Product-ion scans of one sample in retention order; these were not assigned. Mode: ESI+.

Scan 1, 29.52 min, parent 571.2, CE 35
strong (>30%): 187.1 347.1 365.1 389.3 431.3 535.1 553.2
medium (5-30%): 213.3 285.3 303.2 305.2 322.1 323.2 333.5 345.3 387.3 388.6 413.3 491.2 499.2 511.2 517.2 521.1 526.7 527.5 539.2 551.4 552.3

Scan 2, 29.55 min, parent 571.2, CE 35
strong (>30%): 187.1 323.2 347.2 365.1 389.3 431.2 517.1 535.1 539.2 552.9
medium (5-30%): 173.1 213.2 305.2 344.7 388.5 413.4 449.2 467.4 483.4 489.6 495.0 498.7 511.5 526.2 527.4 533.3 550.8 551.5

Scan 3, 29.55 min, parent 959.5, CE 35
strong (>30%): 327.2 411.2 457.2 545.4 559.4 599.5 647.4 664.6 669.5 693.2 709.0 727.1 733.5 739.5 779.5 794.5 797.3 813.0 871.1 872.9 901.4 911.9 914.7 915.7 917.2 923.3 927.4 941.0

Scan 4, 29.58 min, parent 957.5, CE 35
strong (>30%): 434.3 460.3 521.7 570.5 596.4 625.4 640.6 665.4 692.1 778.0 796.5 811.2 814.3 828.6 831.1 842.4 870.4 872.9 878.4 883.7 894.6 895.6 898.3 914.5 922.6 926.5 939.8 940.5

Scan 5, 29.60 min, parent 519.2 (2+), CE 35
strong (>30%): 475.4
weak (<5%): 433.3

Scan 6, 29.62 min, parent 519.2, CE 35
strong (>30%): 475.3
weak (<5%): 433.3

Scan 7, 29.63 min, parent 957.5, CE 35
strong (>30%): 812.2 914.3 940.2
medium (5-30%): 281.1 385.7 438.2 456.4 479.0 521.4 568.5 573.5 581.0 582.2 653.6 679.3 692.3 703.4 710.6 720.0 758.4 806.7 830.6 834.6 850.8 872.5 915.5 920.7 926.3

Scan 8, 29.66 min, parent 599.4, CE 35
strong (>30%): 579.0 580.9
medium (5-30%): 337.3 351.3 371.2 423.3 501.5 511.7 526.0 539.4 542.0 553.2 555.5 559.2 561.0 563.1 581.6 585.7 588.1
weak (<5%): 191.3 229.2 447.4 449.2 513.4 537.4 567.3 588.8 590.3

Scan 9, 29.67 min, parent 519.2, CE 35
strong (>30%): 475.3
weak (<5%): 433.5

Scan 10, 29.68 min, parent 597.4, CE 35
strong (>30%): 553.4 577.3 579.1
medium (5-30%): 259.3 273.2 303.4 372.3 423.4 433.7 435.5 460.7 499.4 509.3 537.5 539.4 551.4 555.6 557.3 559.3 565.5 569.5 576.6 588.4
weak (<5%): 185.1 239.4 409.2 504.8 561.2

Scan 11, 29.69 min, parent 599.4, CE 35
strong (>30%): 579.0
medium (5-30%): 335.3 351.3 367.3 465.3 539.4 543.5 555.3 561.2 571.3 581.1
weak (<5%): 265.0 267.2 273.4 317.4 327.0 353.7 459.7 463.2 513.2 521.4 524.2 525.6 540.9 558.4 559.3 582.3 583.0

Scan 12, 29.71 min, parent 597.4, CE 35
strong (>30%): 551.3 553.3 559.1 577.2 579.0 586.9
medium (5-30%): 273.3 291.1 299.2 329.2 331.2 349.2 411.2 437.7 439.0 466.2 509.5 511.5 537.7 539.1 556.6 557.2 565.2 575.3 576.6 579.6 580.7 581.4

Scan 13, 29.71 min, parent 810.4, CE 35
strong (>30%): 487.3
medium (5-30%): 275.3 359.3 469.3 792.7
weak (<5%): 413.4 457.2 527.2 766.5 779.8 791.6

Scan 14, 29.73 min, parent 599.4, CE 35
strong (>30%): 579.2 581.3
medium (5-30%): 245.1 287.2 321.2 333.4 337.2 351.1 356.0 365.2 397.8 399.4 428.5 431.5 437.3 460.1 466.1 511.6 515.6 522.1 540.8 543.3 552.8 555.4 561.2 578.1 582.3 589.4

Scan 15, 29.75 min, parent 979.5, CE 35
strong (>30%): 507.3 701.5 803.5 935.5 961.4
medium (5-30%): 331.1 376.3 390.9 415.2 433.3 445.3 489.3 491.5 551.5 559.3 562.6 583.2 699.8 731.7 782.4 802.8 816.8 833.7 847.4 875.8 932.3 947.0 959.4

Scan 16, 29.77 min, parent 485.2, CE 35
strong (>30%): 237.4 439.1 441.1 465.2 466.5 467.2
medium (5-30%): 187.1 291.0 299.2 313.0 323.3 343.4 353.2 357.1 381.3 392.7 397.2 404.2 412.4 420.9 427.5 429.0 449.0 449.7 450.9 453.3 469.2 476.4

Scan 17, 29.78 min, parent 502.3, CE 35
strong (>30%): 484.2 485.0
medium (5-30%): 285.3 289.1 305.1 335.0 337.1 404.2 407.2 408.7 414.2 419.7 421.6 429.4 440.9 449.5 456.3 457.4 458.3 459.3 466.7 470.4 478.5 480.0 481.2 482.2 483.2 492.0

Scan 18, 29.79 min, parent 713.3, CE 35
strong (>30%): 669.4
medium (5-30%): 627.4

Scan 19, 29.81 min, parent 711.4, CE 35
strong (>30%): 669.5
medium (5-30%): 627.4

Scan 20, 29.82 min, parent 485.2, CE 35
strong (>30%): 441.3 467.1
medium (5-30%): 195.3 235.2 237.2 291.0 305.2 325.2 373.2 379.4 383.2 385.0 388.6 393.0 397.4 404.1 411.0 412.7 425.2 432.6 439.2 451.3 457.3 460.7 465.3 469.4 475.4 476.8

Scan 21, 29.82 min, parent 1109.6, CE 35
strong (>30%): 611.5 699.7 783.4 885.6 912.4 919.5 933.5 937.7 963.3 963.9 977.2 1005.6 1047.8 1063.1 1065.2
medium (5-30%): 695.4 697.6 700.6 803.2 803.9 861.7 901.6 947.9 991.5 1035.4 1046.3 1049.3 1071.8

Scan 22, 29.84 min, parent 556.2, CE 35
strong (>30%): 492.3 523.4 524.2
medium (5-30%): 432.3 433.2 434.1 491.4 522.1 525.2
weak (<5%): 431.2

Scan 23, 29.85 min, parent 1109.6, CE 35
strong (>30%): 507.0 803.4 1005.8 1047.7 1065.6 1089.6 1091.5 1094.2
medium (5-30%): 341.0 489.2 655.2 666.3 668.8 699.7 714.2 763.3 770.3 773.0 775.8 785.1 809.2 873.7 921.6 975.5 1017.5 1035.9 1049.6 1063.6

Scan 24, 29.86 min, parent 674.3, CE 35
strong (>30%): 405.1 423.2 463.1 481.0
medium (5-30%): 427.1 445.1 462.3 581.0 638.9
weak (<5%): 249.0 277.1 309.1 345.2 491.1 548.8 586.2 642.3 656.5

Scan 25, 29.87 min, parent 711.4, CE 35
strong (>30%): 669.4
medium (5-30%): 627.5

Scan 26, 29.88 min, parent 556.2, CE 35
strong (>30%): 492.3 524.1
medium (5-30%): 432.4 433.3 434.2 522.4 523.3 525.3
weak (<5%): 491.3

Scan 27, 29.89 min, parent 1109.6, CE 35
strong (>30%): 1005.5 1065.3
medium (5-30%): 343.4 451.1 507.2 585.4 649.0 762.1 803.4 845.4 859.7 863.8 868.5 897.0 901.1 963.1 976.8 977.7 978.4 996.4 1021.6 1024.5 1029.7 1035.5 1047.5 1049.8 1065.9 1091.5

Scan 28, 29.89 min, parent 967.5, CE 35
strong (>30%): 463.4 495.2 641.0 715.5 751.1 781.2 805.0 821.1 923.1 947.6 949.3 950.9
medium (5-30%): 423.3 482.9 497.7 511.1 620.2 661.5 684.9 729.6 764.9 803.0 844.4 881.8 890.7 918.8 919.6 924.1

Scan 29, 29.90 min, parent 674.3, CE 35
strong (>30%): 405.2 423.1 462.9 481.0
medium (5-30%): 427.1 445.1 491.1 581.2 639.0 656.6
weak (<5%): 233.2 243.1 249.0 277.1 299.2 345.3 409.1 524.9 531.2 549.0 582.3 583.1 586.0 630.5 638.1 642.3 655.8

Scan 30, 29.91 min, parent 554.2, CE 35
strong (>30%): 522.1
medium (5-30%): 431.2 432.1 490.2

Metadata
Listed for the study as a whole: Medicago truncatula, blank sample
MS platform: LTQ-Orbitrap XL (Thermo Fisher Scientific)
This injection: tissue: shoot; organism: Medicago truncatula; treatment: 18O-labeled; cultivar: Jemalong A17
Study: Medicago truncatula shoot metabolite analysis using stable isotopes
